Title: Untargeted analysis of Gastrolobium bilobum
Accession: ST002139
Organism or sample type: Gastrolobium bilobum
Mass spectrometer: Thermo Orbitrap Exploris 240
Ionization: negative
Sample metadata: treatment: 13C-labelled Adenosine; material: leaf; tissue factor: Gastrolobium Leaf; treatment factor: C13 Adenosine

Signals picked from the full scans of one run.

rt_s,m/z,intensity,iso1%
25,149.9135,3.1e5,-
25,60.4751,1.1e5,-
25,246.8951,3.7e5,-
25,103.9201,1.6e5,-
25,87.0087,5.7e4,-
25,337.8786,2.9e5,-
25,193.9107,1.9e5,-
25,260.8974,3.5e5,-
25,269.9064,2.7e5,-
25,120.0316,2.4e5,-
25,338.8749,1.9e5,-
25,343.9220,1.8e5,-
25,399.8296,1.5e5,-
25,333.8989,7.4e4,-
26,276.8679,6.4e5,-
26,249.8920,5.0e5,-
26,247.8992,1.6e5,-
26,161.8846,1.4e5,-
26,211.9214,1.4e5,-
26,204.9320,1.3e5,-
26,290.0702,1.2e5,-
26,288.9893,1.1e5,-
26,344.9535,1.0e5,-
26,121.0295,9.0e4,-
26,161.0819,3.0e5,-
26,276.9890,1.9e5,-
26,206.9100,1.8e5,-
26,339.9845,1.5e5,-
26,66.0098,1.1e5,-
26,301.8912,7.3e4,-
26,62.9854,3.4e5,-
26,227.0545,1.8e5,-
26,252.9161,9.2e4,-
26,164.9380,1.4e5,-
26,313.9348,1.3e5,-
26,284.9008,8.3e4,-
26,352.9923,7.5e4,-
26,259.8777,4.3e5,-
26,334.8837,2.5e5,-
26,323.9532,1.5e5,-
26,232.8586,1.2e5,-
26,263.9174,1.2e5,-
26,202.0727,1.1e5,-
26,402.8381,1.1e5,-
26,351.8607,7.3e4,-
26,273.8834,4.4e5,-
26,278.8649,2.2e5,-
26,163.9120,1.6e5,-
27,405.0373,1.4e5,-
27,166.0227,1.3e5,-
27,129.9758,7.3e4,-
27,280.9076,7.3e4,-
27,186.9058,2.3e5,-
27,173.0455,9.2e4,-
27,241.9118,4.5e5,-
27,396.1511,1.2e5,-
27,320.0735,1.3e5,-
27,316.9315,1.2e5,-
27,244.9038,1.0e5,-
27,425.1348,7.9e4,-
27,93.0079,4.8e5,-
27,247.9175,3.1e5,-
27,120.0316,2.4e5,-
27,233.8784,1.7e5,-
27,68.0016,1.3e5,-
27,222.8296,8.0e4,-
27,318.9800,7.4e4,-
27,311.8570,2.9e5,-
27,169.0214,1.3e5,-
27,177.9085,1.2e5,-
27,246.8642,7.9e4,-
27,163.9288,7.6e4,-
27,292.8961,6.6e4,-
27,365.8492,1.5e5,-
27,60.4751,1.0e5,-
27,234.8323,9.7e4,-
27,290.9082,9.1e4,-
28,266.9122,2.6e5,-
28,190.9163,1.1e5,-
28,279.9276,1.0e5,-
28,316.9098,7.8e4,-
28,194.9058,3.4e5,-
28,319.8890,1.1e5,-
28,428.8446,1.1e5,-
28,184.0323,9.0e4,-
28,163.8974,1.3e5,-
28,251.8896,1.1e5,-
28,195.8998,9.3e4,-
28,389.0635,1.9e5,-
28,321.1669,1.3e5,-
28,273.0954,1.3e5,-
28,209.9490,1.2e5,-
28,188.9040,1.2e5,-
28,168.8871,7.6e4,-
28,261.8745,1.4e5,-
28,224.8712,1.2e5,-
28,310.8596,6.9e4,-
28,332.8952,1.6e5,-
28,159.8868,1.7e5,-
28,325.1845,1.0e5,-
29,283.9024,1.3e5,-
29,220.9271,1.1e5,-
29,249.9223,2.2e5,-
29,360.9155,9.8e4,-
29,278.0680,2.2e5,-
29,258.9018,1.9e5,-
29,263.0158,1.6e5,-
29,250.8992,7.9e4,-
29,280.9076,7.9e4,-
29,394.1716,9.2e4,-
29,450.1988,4.4e5,23
29,115.9208,2.4e5,-
29,227.0575,1.8e5,-
29,136.8917,1.8e5,-
29,103.9206,1.4e5,-
29,435.1873,1.4e5,-
29,219.9190,1.2e5,-
29,197.9065,1.2e5,-
29,288.9113,2.7e5,-
29,419.9858,2.2e5,-
29,159.9191,2.1e5,-
29,294.0420,1.3e5,-
29,222.8741,1.2e5,-
29,135.8948,7.2e4,-
29,241.8864,2.2e5,-
29,256.0861,1.4e5,-
29,148.9702,9.6e4,-
29,306.0580,7.9e4,-
29,215.0925,6.6e4,-
29,336.8671,6.1e4,-
29,226.8696,5.6e4,-
30,299.8924,3.1e5,-
30,428.8447,8.1e4,-
30,207.9064,1.7e5,-
30,318.9798,7.3e4,-
30,352.9924,6.2e4,-
30,236.9092,9.8e4,-
30,162.9138,5.8e5,-
30,432.1876,1.9e5,-
30,402.8378,1.3e5,-
30,240.9084,1.1e5,-
30,212.9109,8.9e4,-
30,246.8645,8.0e4,-
30,220.9270,7.7e4,-
30,348.8688,7.6e4,-
30,382.8395,2.9e5,-
30,246.9274,1.4e5,-
30,368.9661,1.2e5,-
30,283.9888,9.2e4,-
30,118.9242,5.7e4,-
30,237.8864,1.1e5,-
30,201.9061,8.4e4,-
30,244.9854,7.0e4,-
31,231.9431,5.7e5,-
31,134.8946,5.0e5,-
31,241.0831,2.3e5,-
31,241.8780,9.3e4,-
31,333.8988,6.6e4,-
31,201.0768,5.5e4,-
31,251.8459,3.0e5,-
31,373.8088,1.1e5,-
31,352.0675,5.7e4,-
31,229.9702,5.5e4,-
31,249.8488,4.0e5,-
31,93.0206,1.6e5,-
31,288.0920,1.3e5,-
31,400.1183,7.7e4,-
31,385.8477,1.4e5,-
31,119.9075,5.6e4,-
31,223.8723,3.4e5,-
31,284.8381,1.4e5,-
31,221.8745,4.9e5,-
31,282.8411,2.1e5,-
31,222.8299,2.1e5,-
31,224.8270,2.1e5,-
31,226.8240,9.7e4,-
31,188.8947,8.2e4,-
31,368.8576,5.5e4,-
31,168.0414,4.9e4,-
32,199.8051,1.2e5,-
32,227.0554,8.6e4,-
32,170.8842,5.1e4,-
32,186.8976,2.0e5,-
32,195.8109,1.7e5,-
32,168.8871,1.2e5,-
32,383.8475,7.8e4,-
32,195.8553,5.1e4,-
32,212.8847,2.8e5,-
32,418.0992,2.5e5,25
32,297.8691,2.0e5,-
32,197.8080,2.0e5,-
32,261.8924,2.0e5,-
32,299.8662,1.7e5,-
32,196.8532,1.1e5,-
32,153.8686,1.1e5,-
32,197.8521,7.4e4,-
32,203.0497,5.4e4,-
32,341.8359,5.0e4,-
32,213.8837,1.9e5,-
32,434.2031,1.4e5,-
